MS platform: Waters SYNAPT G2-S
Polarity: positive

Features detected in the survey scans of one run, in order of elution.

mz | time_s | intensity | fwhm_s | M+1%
350.260 | 632 | 2.3e3 | 21 | -
252.127 | 632 | 1.5e3 | 4 | 19
667.426 | 633 | 6.4e2 | 6 | 88
645.411 | 633 | 1.3e3 | 4 | 48
623.398 | 633 | 1.1e3 | 5 | 63
579.873 | 634 | 7.0e2 | 4 | -
214.129 | 634 | 3.9e3 | 3 | 24
601.385 | 634 | 1.1e3 | 5 | 83
579.371 | 636 | 1.2e3 | 5 | 22
557.358 | 637 | 1.5e3 | 2 | 51
535.345 | 637 | 1.1e3 | 4 | 45
513.331 | 637 | 7.6e2 | 2 | -
285.208 | 637 | 8.8e2 | 4 | -
97.969 | 637 | 6.8e2 | 3 | -
325.217 | 638 | 8.1e2 | 8 | -
507.207 | 638 | 9.2e2 | 3 | 30
523.180 | 638 | 9.2e2 | 4 | -
272.299 | 638 | 8.7e2 | 4 | -
329.235 | 638 | 2.0e3 | 4 | -
228.271 | 638 | 6.6e2 | 5 | -
317.256 | 640 | 7.1e2 | 19 | -
371.332 | 642 | 8.8e2 | 4 | 40
409.289 | 642 | 2.0e3 | 4 | 25
268.267 | 642 | 1.7e3 | 4 | -
374.332 | 642 | 1.3e3 | 4 | -
261.114 | 642 | 6.4e2 | 4 | -
304.305 | 642 | 4.0e3 | 4 | 28
393.315 | 642 | 1.2e3 | 4 | 40
372.317 | 643 | 1.1e3 | 4 | 29
316.326 | 643 | 8.8e2 | 4 | 26
258.283 | 644 | 1.9e3 | 4 | -
301.080 | 644 | 1.2e3 | 25 | 22
272.299 | 647 | 1.2e3 | 4 | 25
209.193 | 647 | 2.4e3 | 6 | -
191.182 | 647 | 6.5e2 | 6 | -
213.188 | 648 | 8.6e2 | 5 | -
377.173 | 649 | 9.8e2 | 4 | 37
217.108 | 652 | 6.3e2 | 6 | -
241.181 | 652 | 9.5e2 | 5 | -
285.208 | 653 | 4.7e3 | 4 | 19
